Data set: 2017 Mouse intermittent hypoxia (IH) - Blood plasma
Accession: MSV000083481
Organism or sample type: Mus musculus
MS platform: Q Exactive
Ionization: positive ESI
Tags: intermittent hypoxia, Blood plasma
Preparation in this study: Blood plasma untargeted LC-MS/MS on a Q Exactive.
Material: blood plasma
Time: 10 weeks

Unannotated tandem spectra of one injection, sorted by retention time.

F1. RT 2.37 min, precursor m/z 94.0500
peak(53.9980, 4)
peak(54.0344, 6)
peak(67.0546, 5)
peak(71.0295, 100)
peak(72.0282, 11)
peak(80.0346, 23)

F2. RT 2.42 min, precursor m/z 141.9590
peak(56.9653, 8)
peak(70.0129, 16)
peak(79.0181, 100)
peak(88.0233, 43)

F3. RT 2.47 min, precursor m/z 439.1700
peak(403.1942, 5)
peak(404.1977, 1)
peak(439.1713, 100)

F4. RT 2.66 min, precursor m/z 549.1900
peak(83.0106, 1)
peak(85.0652, 2)
peak(91.9119, 1)
peak(102.9981, 1)
peak(158.8761, 1)
peak(239.1252, 1)
peak(331.1735, 3)
peak(451.8740, 1)
peak(477.2313, 2)
peak(478.2357, 1)
peak(513.2103, 10)
peak(514.2133, 1)
peak(515.2079, 1)
peak(549.1867, 100)

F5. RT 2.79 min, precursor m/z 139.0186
peak(56.9653, 100)
peak(72.9376, 4)
peak(74.0968, 83)
peak(94.0402, 5)
peak(97.9916, 5)
peak(98.9844, 9)
peak(99.0556, 4)
peak(113.0350, 4)
peak(113.9641, 5)
peak(114.0893, 7)
peak(116.0024, 4)

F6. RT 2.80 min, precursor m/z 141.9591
peak(56.9654, 9)
peak(70.0130, 15)
peak(79.0182, 100)
peak(88.0233, 41)

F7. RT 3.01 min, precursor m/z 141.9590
peak(56.9653, 9)
peak(70.0130, 17)
peak(79.0182, 100)
peak(88.0233, 39)

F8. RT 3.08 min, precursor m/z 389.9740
peak(132.0038, 57)
peak(146.0194, 36)
peak(149.0239, 16)
peak(149.8992, 15)
peak(204.9416, 18)
peak(218.9570, 15)
peak(273.9628, 36)
peak(279.0045, 32)
peak(291.9734, 100)
peak(301.9943, 64)
peak(304.9812, 17)
peak(321.9840, 46)
peak(345.9840, 67)
peak(389.9740, 68)

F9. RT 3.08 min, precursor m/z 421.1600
peak(80.9482, 3)
peak(82.9452, 1)
peak(90.9768, 3)
peak(95.0105, 1)
peak(158.9644, 1)
peak(216.9232, 1)
peak(218.9195, 1)
peak(226.9519, 1)
peak(253.1051, 1)
peak(385.1839, 4)
peak(386.1872, 1)
peak(421.1609, 100)

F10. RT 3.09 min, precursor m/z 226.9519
peak(84.9599, 45)
peak(90.9768, 100)
peak(102.9705, 7)
peak(114.9568, 9)
peak(116.9522, 9)
peak(117.9599, 7)
peak(143.9974, 16)
peak(161.9699, 14)
peak(162.0077, 41)
peak(163.0030, 14)
peak(163.9405, 19)
peak(163.9654, 16)
peak(180.0186, 7)
peak(181.9514, 11)

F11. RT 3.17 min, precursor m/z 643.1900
peak(74.0798, 5)
peak(74.1024, 5)
peak(84.0811, 7)
peak(108.9874, 5)
peak(122.0712, 6)
peak(141.1872, 6)
peak(145.0618, 6)
peak(152.0678, 7)
peak(159.8188, 6)
peak(201.2405, 7)
peak(250.2276, 6)
peak(260.9551, 6)
peak(330.2132, 7)
peak(643.1855, 100)

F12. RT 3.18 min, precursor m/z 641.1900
peak(74.9147, 6)
peak(95.0075, 9)
peak(102.0918, 7)
peak(183.8493, 7)
peak(189.0043, 7)
peak(211.0820, 8)
peak(239.1257, 8)
peak(373.8510, 8)
peak(385.1688, 8)
peak(411.6802, 8)
peak(423.1755, 9)
peak(500.1917, 8)
peak(598.4962, 8)
peak(641.1881, 100)
